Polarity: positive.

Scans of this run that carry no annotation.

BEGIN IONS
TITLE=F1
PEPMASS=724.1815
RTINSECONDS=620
99.081 31
107.965 29
115.077 43
139.042 28
196.063 25
203.057 25
247.834 23
273.179 22
305.875 24
375.305 34
441.006 22
447.288 32
520.963 25
607.430 31
685.452 100
686.446 21
698.546 25
700.002 31
720.378 27
720.478 45
721.818 62
724.181 37
END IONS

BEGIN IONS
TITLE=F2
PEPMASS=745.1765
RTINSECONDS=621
115.078 9
117.089 10
215.137 8
268.963 8
273.195 12
312.195 8
319.193 8
394.766 8
427.968 8
438.286 8
512.687 10
524.847 8
640.925 8
662.438 8
679.006 8
725.486 9
725.829 26
726.592 11
742.238 11
742.519 8
743.540 16
745.182 100
END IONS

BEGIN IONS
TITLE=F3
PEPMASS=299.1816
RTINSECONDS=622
129.992 8
158.966 8
202.847 6
252.852 9
253.181 6
283.169 9
297.162 13
299.184 100
END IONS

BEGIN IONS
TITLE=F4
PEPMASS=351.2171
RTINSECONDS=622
109.095 8
202.030 9
257.128 7
281.140 9
281.173 6
284.919 5
307.988 8
310.220 7
311.017 6
334.178 8
349.185 100
END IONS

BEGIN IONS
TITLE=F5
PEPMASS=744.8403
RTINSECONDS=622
228.812 16
273.053 14
286.870 16
305.182 15
496.320 18
532.350 24
543.865 14
553.364 14
561.854 14
583.915 16
585.182 14
640.416 23
641.931 18
716.849 14
725.824 15
726.176 18
741.042 14
741.823 14
742.249 24
742.514 23
743.147 14
744.839 100
END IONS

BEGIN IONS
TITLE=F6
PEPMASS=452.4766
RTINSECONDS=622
102.090 4
115.961 6
116.108 5
125.037 6
158.961 6
201.200 5
203.023 9
228.184 9
228.231 5
236.924 4
281.132 10
289.948 4
293.134 7
302.942 6
356.985 6
392.197 8
405.250 6
408.083 5
409.347 6
434.317 6
450.294 6
452.482 100
END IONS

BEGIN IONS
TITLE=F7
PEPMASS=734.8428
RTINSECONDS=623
117.088 58
157.102 83
177.112 59
206.144 62
227.806 50
247.165 59
247.829 58
272.178 74
293.194 64
377.248 58
394.736 65
407.254 55
429.275 53
438.287 59
439.926 56
445.275 86
493.334 61
506.684 65
551.700 52
554.379 71
723.293 58
732.849 100
END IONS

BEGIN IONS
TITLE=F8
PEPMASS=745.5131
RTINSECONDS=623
99.079 13
117.093 14
197.082 15
244.168 15
248.160 12
286.184 15
336.724 13
395.019 13
486.319 13
515.262 14
611.912 12
642.033 13
670.464 13
730.499 18
742.022 16
742.690 18
742.747 14
742.840 17
743.033 12
743.503 16
743.873 14
745.514 100
END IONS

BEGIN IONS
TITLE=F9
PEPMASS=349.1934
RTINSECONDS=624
121.064 5
126.099 7
176.036 5
185.155 5
213.961 7
233.104 6
279.126 7
289.199 12
291.118 6
291.229 6
305.160 7
328.005 4
331.190 7
347.167 13
349.188 100
END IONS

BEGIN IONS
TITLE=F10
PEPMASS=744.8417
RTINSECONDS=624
81.023 9
195.151 6
248.166 18
272.181 6
278.932 7
286.848 7
302.204 7
302.707 6
394.766 8
408.277 7
553.358 6
709.808 6
724.266 7
725.005 7
725.469 7
725.820 7
737.519 7
739.791 6
740.446 6
742.853 11
743.198 14
744.837 100
END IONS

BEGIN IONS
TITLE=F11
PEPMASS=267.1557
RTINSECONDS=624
169.013 6
175.143 5
195.117 6
229.141 8
267.155 100
END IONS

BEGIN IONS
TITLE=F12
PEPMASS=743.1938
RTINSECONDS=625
125.090 28
195.155 37
241.065 31
248.166 37
286.865 29
292.959 27
299.219 32
305.879 34
322.208 31
342.221 30
349.896 25
515.363 26
525.341 30
663.149 43
699.471 39
739.011 30
739.250 100
739.503 39
739.762 93
740.023 26
740.067 30
740.165 32
END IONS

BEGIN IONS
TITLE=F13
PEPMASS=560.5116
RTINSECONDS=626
138.060 4
147.000 3
173.075 4
191.103 3
201.864 4
209.033 3
248.878 7
253.145 5
257.133 4
294.980 4
295.149 3
309.992 3
324.156 4
330.833 4
333.096 4
333.202 3
346.202 6
390.968 4
421.139 3
508.351 3
556.354 3
560.519 100
END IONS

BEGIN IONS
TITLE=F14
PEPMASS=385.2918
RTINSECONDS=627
83.088 5
114.930 3
132.989 3
135.001 4
135.078 4
153.132 3
179.069 4
196.067 4
253.108 4
255.062 4
255.095 4
321.185 3
342.951 3
346.071 5
365.177 5
367.204 4
369.843 5
383.166 4
383.195 3
383.225 5
383.271 16
385.290 100
END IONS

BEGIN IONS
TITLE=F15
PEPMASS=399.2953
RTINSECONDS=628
83.018 43
115.963 37
116.973 54
133.088 76
134.997 76
193.086 70
197.027 41
221.103 48
245.925 100
254.108 57
264.051 48
287.055 43
291.000 48
295.170 74
305.060 43
329.038 52
352.678 46
356.168 72
357.991 50
367.995 70
378.992 78
397.295 98
END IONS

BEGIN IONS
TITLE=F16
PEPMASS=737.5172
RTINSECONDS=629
81.034 21
117.090 38
162.907 25
233.080 19
244.163 25
248.162 20
293.703 25
302.216 25
305.898 22
395.964 19
418.291 19
496.327 32
563.395 21
611.894 21
641.934 22
700.145 19
706.428 23
734.154 23
734.829 100
735.079 21
735.164 32
735.500 53
END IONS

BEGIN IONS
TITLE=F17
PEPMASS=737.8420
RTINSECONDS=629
117.090 34
175.130 59
215.131 23
231.076 23
238.073 26
305.874 23
345.167 23
389.257 36
409.293 26
493.671 23
545.371 23
554.372 23
563.368 25
641.449 23
692.545 35
709.736 25
711.712 29
734.823 36
735.159 100
735.500 62
735.794 30
735.927 34
END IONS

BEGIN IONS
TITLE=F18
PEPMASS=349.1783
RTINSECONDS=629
90.977 60
107.966 55
147.075 73
177.021 45
181.014 48
233.103 45
257.902 83
265.099 100
283.162 50
347.003 53
347.165 92
347.204 53
END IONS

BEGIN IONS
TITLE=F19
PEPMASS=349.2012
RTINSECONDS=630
86.097 16
199.134 24
230.112 30
261.032 19
279.193 23
327.945 19
334.214 19
345.922 19
347.172 100
347.213 28
END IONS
